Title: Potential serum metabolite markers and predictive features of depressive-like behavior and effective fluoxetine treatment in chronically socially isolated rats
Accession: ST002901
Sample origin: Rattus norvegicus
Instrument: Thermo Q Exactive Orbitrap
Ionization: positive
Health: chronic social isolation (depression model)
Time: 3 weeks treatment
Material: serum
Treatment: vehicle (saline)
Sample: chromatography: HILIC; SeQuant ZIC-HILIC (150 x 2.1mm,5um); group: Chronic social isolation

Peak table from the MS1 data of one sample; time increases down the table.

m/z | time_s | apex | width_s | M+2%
82.0480 | 1582 | 3.0e5 | 109 | -
83.0804 | 1582 | 4.1e4 | 50 | -
96.0571 | 1582 | 3.1e4 | 20 | -
90.0912 | 1595 | 5.3e5 | 37 | -
61.0286 | 1595 | 9.7e4 | 117 | -
133.0632 | 1595 | 2.8e4 | 89 | -
221.0915 | 1595 | 2.0e4 | 53 | -
88.0391 | 1599 | 3.5e5 | 27 | -
82.0525 | 1599 | 4.4e4 | 33 | -
85.0395 | 1599 | 2.1e4 | 335 | -
165.9252 | 1602 | 2.8e4 | 190 | -
121.0718 | 1602 | 2.6e4 | 53 | -
108.0680 | 1605 | 3.1e5 | 37 | -
83.0391 | 1605 | 4.3e4 | 23 | -
125.0150 | 1609 | 2.8e5 | 63 | -
112.0392 | 1609 | 1.9e4 | 322 | -
105.0422 | 1612 | 6.2e5 | 30 | -
133.0631 | 1612 | 3.2e4 | 33 | -
192.9441 | 1615 | 2.1e4 | 187 | -
118.0860 | 1629 | 1.0e6 | 27 | -
130.1588 | 1629 | 3.1e5 | 43 | -
67.0417 | 1629 | 2.1e5 | 60 | -
81.0462 | 1629 | 1.3e5 | 17 | -
344.2270 | 1629 | 2.1e4 | 144 | -
84.0572 | 1632 | 5.8e5 | 90 | -
84.0806 | 1632 | 4.9e5 | 23 | -
90.0912 | 1632 | 4.2e5 | 13 | -
86.0962 | 1632 | 4.0e5 | 169 | -
123.0551 | 1632 | 3.9e5 | 124 | -
83.0822 | 1632 | 5.6e4 | 20 | -
83.0394 | 1632 | 4.3e4 | 13 | -
131.5333 | 1635 | 2.3e4 | 40 | -
64.0159 | 1639 | 5.5e5 | 57 | -
90.0548 | 1639 | 3.6e5 | 60 | -
83.0521 | 1639 | 1.1e5 | 57 | -
83.0687 | 1639 | 9.1e4 | 43 | -
83.0803 | 1639 | 5.1e4 | 33 | -
88.0391 | 1642 | 4.0e5 | 43 | -
108.0680 | 1642 | 3.4e5 | 30 | -
82.0480 | 1642 | 3.3e5 | 17 | -
83.0440 | 1642 | 3.5e4 | 17 | -
82.0480 | 1649 | 3.5e5 | 20 | -
61.0398 | 1652 | 1.3e6 | 20 | -
123.0853 | 1652 | 9.9e5 | 57 | -
84.0572 | 1659 | 6.0e5 | 20 | -
84.0806 | 1659 | 5.6e5 | 20 | -
130.0860 | 1659 | 4.0e5 | 37 | -
67.0291 | 1659 | 5.1e4 | 315 | -
118.0860 | 1662 | 1.1e6 | 47 | -
132.1018 | 1662 | 6.4e5 | 30 | -
90.0912 | 1662 | 4.3e5 | 100 | -
108.0680 | 1662 | 3.9e5 | 43 | -
67.0417 | 1662 | 2.4e5 | 77 | -
72.0807 | 1662 | 2.0e5 | 43 | -
83.0560 | 1662 | 1.5e5 | 57 | -
83.0799 | 1662 | 6.3e4 | 27 | -
106.0524 | 1662 | 5.3e4 | 162 | -
82.0526 | 1662 | 4.5e4 | 127 | -
92.0367 | 1662 | 2.9e4 | 184 | -
140.0105 | 1662 | 2.0e4 | 67 | -
68.0495 | 1665 | 2.2e4 | 73 | -
100.0789 | 1669 | 3.1e4 | 27 | -
74.0964 | 1672 | 7.3e5 | 17 | -
84.0806 | 1675 | 5.9e5 | 17 | -
79.0290 | 1675 | 3.6e5 | 263 | -
124.0886 | 1675 | 6.4e4 | 17 | -
81.0427 | 1679 | 4.9e4 | 43 | -
118.0649 | 1679 | 4.3e4 | 94 | -
141.9831 | 1679 | 4.1e4 | 30 | -
89.5065 | 1679 | 2.6e4 | 17 | -
277.2001 | 1679 | 2.2e4 | 40 | -
172.0965 | 1679 | 1.9e4 | 57 | -
83.0578 | 1682 | 6.2e5 | 37 | -
89.0425 | 1682 | 2.5e4 | 114 | -
61.0479 | 1682 | 2.5e4 | 53 | -
163.1326 | 1682 | 1.9e4 | 20 | -
74.0964 | 1685 | 6.0e5 | 33 | -
213.9825 | 1689 | 9.1e4 | 91 | -
83.0804 | 1689 | 7.0e4 | 27 | -
76.0393 | 1689 | 5.5e4 | 77 | -
132.1017 | 1692 | 7.2e5 | 47 | -
84.0806 | 1692 | 6.1e5 | 17 | -
146.9801 | 1692 | 5.5e5 | 44 | -
64.0159 | 1692 | 4.3e5 | 27 | -
102.0660 | 1692 | 3.3e5 | 97 | -
110.0199 | 1692 | 2.7e5 | 91 | -
72.0807 | 1692 | 1.9e5 | 47 | -
191.9617 | 1692 | 3.8e4 | 70 | -
215.9794 | 1692 | 3.5e4 | 30 | -
786.5968 | 1692 | 3.1e4 | 33 | -
241.0011 | 1692 | 2.7e4 | 17 | -
62.0602 | 1692 | 2.4e4 | 64 | -
811.6008 | 1692 | 2.1e4 | 156 | -
118.0860 | 1695 | 1.1e6 | 27 | -
60.0446 | 1695 | 9.9e5 | 54 | -
130.0861 | 1695 | 4.5e5 | 94 | -
90.0548 | 1695 | 4.4e5 | 57 | -
124.0887 | 1695 | 6.6e4 | 23 | -
133.0632 | 1695 | 4.2e4 | 71 | -
96.0573 | 1695 | 4.0e4 | 226 | -
131.5333 | 1695 | 3.1e4 | 74 | -
199.9749 | 1695 | 2.3e4 | 142 | -
111.0201 | 1695 | 2.2e4 | 54 | -
300.2010 | 1695 | 1.9e4 | 81 | -
88.0391 | 1699 | 6.2e5 | 67 | -
83.0679 | 1699 | 1.2e5 | 17 | -
83.0403 | 1699 | 7.4e4 | 30 | -
100.0789 | 1699 | 4.4e4 | 54 | -
123.0853 | 1709 | 5.7e5 | 92 | -
229.1986 | 1709 | 1.9e4 | 148 | -
84.0595 | 1709 | 1.9e4 | 13 | -
109.0222 | 1712 | 2.7e4 | 54 | -
62.0368 | 1716 | 2.2e4 | 118 | -
283.2624 | 1716 | 1.9e4 | 64 | -
172.9560 | 1719 | 5.8e4 | 148 | -
83.0755 | 1719 | 3.8e4 | 50 | -
232.9882 | 1719 | 2.3e4 | 188 | -
240.1054 | 1719 | 2.0e4 | 71 | -
784.5781 | 1719 | 2.0e4 | 20 | -
174.9531 | 1719 | 1.9e4 | 135 | -
81.0428 | 1722 | 4.4e4 | 27 | -
230.9146 | 1722 | 2.2e4 | 95 | -
130.5332 | 1726 | 3.0e4 | 67 | -
83.0394 | 1729 | 5.9e4 | 24 | -
85.0670 | 1736 | 1.0e5 | 145 | -
83.1091 | 1736 | 2.0e4 | 24 | -
83.0518 | 1739 | 1.2e5 | 34 | -
83.0685 | 1739 | 1.0e5 | 37 | -
83.0496 | 1739 | 6.5e4 | 21 | -
83.0410 | 1739 | 4.4e4 | 24 | -
110.5216 | 1739 | 3.1e4 | 74 | -
130.0496 | 1739 | 3.0e4 | 20 | -
282.2784 | 1739 | 1.9e4 | 172 | -
60.0446 | 1743 | 1.3e6 | 64 | 1
118.0861 | 1743 | 9.9e5 | 31 | -
82.0480 | 1743 | 2.5e5 | 21 | -
343.3393 | 1743 | 1.1e5 | 17 | -
371.3704 | 1743 | 6.9e4 | 21 | -
782.5651 | 1743 | 2.9e4 | 142 | -
84.0806 | 1746 | 6.2e5 | 44 | -
79.0290 | 1746 | 3.0e5 | 72 | -
83.0401 | 1746 | 7.8e4 | 78 | -
83.0808 | 1746 | 7.7e4 | 71 | -
369.3538 | 1746 | 3.3e4 | 89 | -
758.5655 | 1746 | 3.3e4 | 108 | -
101.0708 | 1749 | 1.4e5 | 91 | -
145.0493 | 1749 | 1.1e5 | 85 | -
127.0387 | 1749 | 4.8e4 | 105 | -
241.0012 | 1749 | 1.9e4 | 78 | -
89.5066 | 1749 | 1.8e4 | 17 | -
83.0751 | 1753 | 4.1e4 | 27 | -
62.0431 | 1753 | 3.4e4 | 132 | -
283.2622 | 1753 | 1.9e4 | 58 | -
83.0684 | 1760 | 9.5e4 | 24 | -
61.0479 | 1760 | 4.6e4 | 44 | -
72.0807 | 1763 | 1.9e5 | 82 | -
148.9932 | 1763 | 5.5e4 | 176 | -
82.0526 | 1763 | 5.0e4 | 234 | -
182.0089 | 1763 | 3.0e4 | 68 | -
118.0860 | 1766 | 9.6e5 | 41 | -
84.0572 | 1766 | 8.6e5 | 38 | -
86.0962 | 1766 | 4.9e5 | 124 | -
102.0660 | 1766 | 4.1e5 | 75 | -
810.5976 | 1766 | 3.6e4 | 31 | -
82.0480 | 1770 | 2.8e5 | 31 | -
83.0523 | 1770 | 1.0e5 | 21 | -
83.0727 | 1770 | 3.1e4 | 88 | -
124.0886 | 1773 | 3.2e4 | 17 | -
60.0446 | 1777 | 8.7e5 | 49 | -
83.0685 | 1784 | 1.1e5 | 21 | -
108.0680 | 1787 | 4.0e5 | 75 | -
74.0963 | 1787 | 4.0e5 | 48 | -
106.0524 | 1787 | 4.1e4 | 70 | -
133.0632 | 1787 | 2.9e4 | 111 | -
90.9766 | 1787 | 2.4e4 | 83 | -
254.0936 | 1787 | 2.1e4 | 21 | -
416.3511 | 1787 | 2.0e4 | 92 | -
83.0759 | 1787 | 1.9e4 | 77 | -
84.0572 | 1791 | 5.8e5 | 84 | -
64.0159 | 1794 | 2.0e5 | 24 | -
61.0399 | 1797 | 8.8e5 | 21 | -
81.0422 | 1797 | 4.6e4 | 42 | -
108.0680 | 1808 | 3.6e5 | 14 | -
118.0860 | 1812 | 8.4e5 | 25 | -
342.3358 | 1812 | 6.2e5 | 21 | 4
366.3357 | 1812 | 3.8e5 | 18 | -
370.3670 | 1812 | 3.6e5 | 18 | -
390.3356 | 1812 | 2.8e5 | 18 | -
82.0480 | 1812 | 2.5e5 | 39 | -
368.3514 | 1812 | 1.4e5 | 18 | -
83.0802 | 1812 | 3.6e4 | 25 | -
382.3307 | 1812 | 3.3e4 | 18 | -
414.3353 | 1812 | 3.2e4 | 42 | -
83.0682 | 1815 | 7.4e4 | 21 | -
83.0803 | 1826 | 4.2e4 | 25 | -
70.0651 | 1833 | 5.0e4 | 18 | -
61.0398 | 1836 | 8.8e5 | 25 | -
108.0681 | 1836 | 3.2e5 | 18 | -
64.0159 | 1836 | 2.2e5 | 42 | -
124.0886 | 1836 | 2.9e4 | 42 | -
